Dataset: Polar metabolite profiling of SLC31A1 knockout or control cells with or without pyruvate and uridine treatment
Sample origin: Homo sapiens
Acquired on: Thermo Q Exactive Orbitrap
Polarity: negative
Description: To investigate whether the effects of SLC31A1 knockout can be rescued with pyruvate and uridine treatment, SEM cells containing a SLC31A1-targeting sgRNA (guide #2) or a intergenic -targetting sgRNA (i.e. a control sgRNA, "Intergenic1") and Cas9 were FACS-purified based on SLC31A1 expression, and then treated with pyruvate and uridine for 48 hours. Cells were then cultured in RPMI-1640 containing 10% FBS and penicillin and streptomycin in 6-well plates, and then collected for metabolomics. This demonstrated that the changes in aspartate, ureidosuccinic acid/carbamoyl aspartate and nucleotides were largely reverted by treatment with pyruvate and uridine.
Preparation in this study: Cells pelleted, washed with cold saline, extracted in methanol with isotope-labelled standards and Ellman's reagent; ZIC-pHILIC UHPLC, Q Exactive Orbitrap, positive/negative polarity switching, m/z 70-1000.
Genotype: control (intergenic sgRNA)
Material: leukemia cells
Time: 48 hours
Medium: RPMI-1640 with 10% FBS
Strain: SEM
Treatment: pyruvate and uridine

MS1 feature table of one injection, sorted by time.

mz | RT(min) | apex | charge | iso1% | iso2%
228.000 | 8.48 | 1.8e5 | - | - | -
269.014 | 8.48 | 1.7e5 | - | - | -
221.067 | 8.48 | 1.6e5 | - | - | -
138.015 | 8.48 | 1.4e5 | - | - | -
408.060 | 8.48 | 1.3e5 | - | - | -
395.046 | 8.48 | 1.2e5 | - | - | -
313.067 | 8.48 | 1.2e5 | - | - | -
211.001 | 8.48 | 1.1e5 | - | - | -
232.066 | 8.48 | 1.0e5 | - | - | -
294.083 | 8.48 | 1.0e5 | - | - | -
369.046 | 8.48 | 9.5e4 | - | - | -
489.088 | 8.48 | 9.1e4 | - | - | -
371.046 | 8.48 | 8.8e4 | - | - | -
290.100 | 8.48 | 8.6e4 | - | - | -
86.001 | 8.48 | 8.2e4 | - | - | -
291.072 | 8.49 | 7.2e5 | - | - | -
203.020 | 8.50 | 1.2e6 | - | - | -
155.000 | 8.50 | 1.0e6 | - | - | -
145.009 | 8.50 | 9.2e5 | - | - | -
193.035 | 8.50 | 3.0e5 | - | - | -
72.993 | 8.50 | 2.2e5 | - | - | -
373.045 | 8.50 | 2.2e5 | 1 | 9 | -
143.035 | 8.50 | 2.1e5 | - | - | -
148.033 | 8.50 | 2.1e5 | - | - | -
187.023 | 8.50 | 2.0e5 | - | - | -
222.999 | 8.50 | 1.9e5 | - | - | -
207.051 | 8.50 | 1.8e5 | - | - | -
368.090 | 8.50 | 1.1e5 | - | - | -
382.081 | 8.50 | 1.0e5 | - | - | -
380.091 | 8.50 | 9.4e4 | - | - | -
378.067 | 8.50 | 9.1e4 | - | - | -
377.054 | 8.50 | 8.5e4 | - | - | -
317.051 | 8.50 | 8.0e4 | - | - | -
258.984 | 8.50 | 7.3e4 | - | - | -
301.057 | 8.50 | 7.1e4 | - | - | -
154.062 | 8.53 | 6.7e5 | - | - | -
353.071 | 8.53 | 6.2e5 | 1 | 10 | -
106.996 | 8.53 | 4.8e5 | - | - | -
333.046 | 8.53 | 3.1e5 | - | - | -
329.073 | 8.53 | 2.0e5 | - | - | -
345.067 | 8.53 | 1.4e5 | - | - | -
379.051 | 8.53 | 1.4e5 | - | - | -
118.030 | 8.53 | 1.4e5 | - | - | -
352.057 | 8.53 | 1.3e5 | - | - | -
152.996 | 8.53 | 1.3e5 | - | - | -
355.034 | 8.53 | 1.2e5 | - | - | -
161.046 | 8.53 | 1.2e5 | - | - | -
353.090 | 8.53 | 1.0e5 | - | - | -
277.145 | 8.53 | 9.2e4 | - | - | -
437.081 | 8.53 | 8.0e4 | - | - | -
303.967 | 8.53 | 8.0e4 | - | - | -
395.064 | 8.53 | 7.2e4 | - | - | -
224.996 | 8.53 | 7.2e4 | - | - | -
357.068 | 8.55 | 5.1e5 | 1 | 21 | 12
246.034 | 8.55 | 2.5e5 | - | - | -
108.004 | 8.55 | 1.9e5 | - | - | -
127.040 | 8.55 | 1.3e5 | - | - | -
319.079 | 8.55 | 1.3e5 | - | - | -
375.057 | 8.55 | 1.1e5 | - | - | -
383.986 | 8.55 | 1.0e5 | - | - | -
438.094 | 8.55 | 9.3e4 | - | - | -
269.030 | 8.55 | 7.4e4 | - | - | -
163.074 | 8.57 | 6.5e5 | - | - | -
439.149 | 8.57 | 5.7e5 | 1 | 13 | -
364.057 | 8.57 | 5.1e5 | - | - | -
121.029 | 8.57 | 4.3e5 | - | - | -
383.064 | 8.57 | 3.5e5 | - | - | -
331.088 | 8.57 | 3.4e5 | - | - | -
419.064 | 8.57 | 3.4e5 | 1 | 28 | -
74.025 | 8.57 | 1.5e5 | - | - | -
401.057 | 8.57 | 1.2e5 | - | - | -
153.990 | 8.57 | 1.2e5 | - | - | -
495.079 | 8.57 | 8.9e4 | - | - | -
273.061 | 8.57 | 8.8e4 | - | - | -
221.067 | 8.57 | 8.4e4 | - | - | -
371.047 | 8.57 | 7.8e4 | - | - | -
381.032 | 8.57 | 7.2e4 | - | - | -
213.982 | 8.60 | 4.2e5 | - | - | -
439.091 | 8.60 | 3.3e5 | 1 | 14 | -
381.085 | 8.60 | 2.2e5 | - | - | -
122.991 | 8.60 | 1.8e5 | - | - | -
138.986 | 8.60 | 1.3e5 | - | - | -
164.989 | 8.60 | 9.4e4 | - | - | -
418.069 | 8.60 | 8.3e4 | - | - | -
513.087 | 8.60 | 8.0e4 | - | - | -
380.065 | 8.60 | 7.8e4 | - | - | -
245.078 | 8.60 | 7.1e4 | - | - | -
383.047 | 8.62 | 3.6e5 | 1 | 15 | -
664.120 | 8.62 | 2.5e5 | 1 | 35 | 7
422.144 | 8.62 | 1.8e5 | 1 | 11 | -
460.078 | 8.62 | 1.5e5 | - | - | -
402.117 | 8.62 | 7.4e4 | - | - | -
165.020 | 8.62 | 3.8e5 | - | - | -
137.035 | 8.62 | 1.8e5 | - | - | -
163.061 | 8.62 | 1.5e5 | - | - | -
93.035 | 8.62 | 1.5e5 | - | - | -
120.999 | 8.62 | 1.4e5 | - | - | -
144.030 | 8.62 | 1.2e5 | - | - | -
100.012 | 8.62 | 1.0e5 | - | - | -
215.020 | 8.62 | 9.9e4 | - | - | -
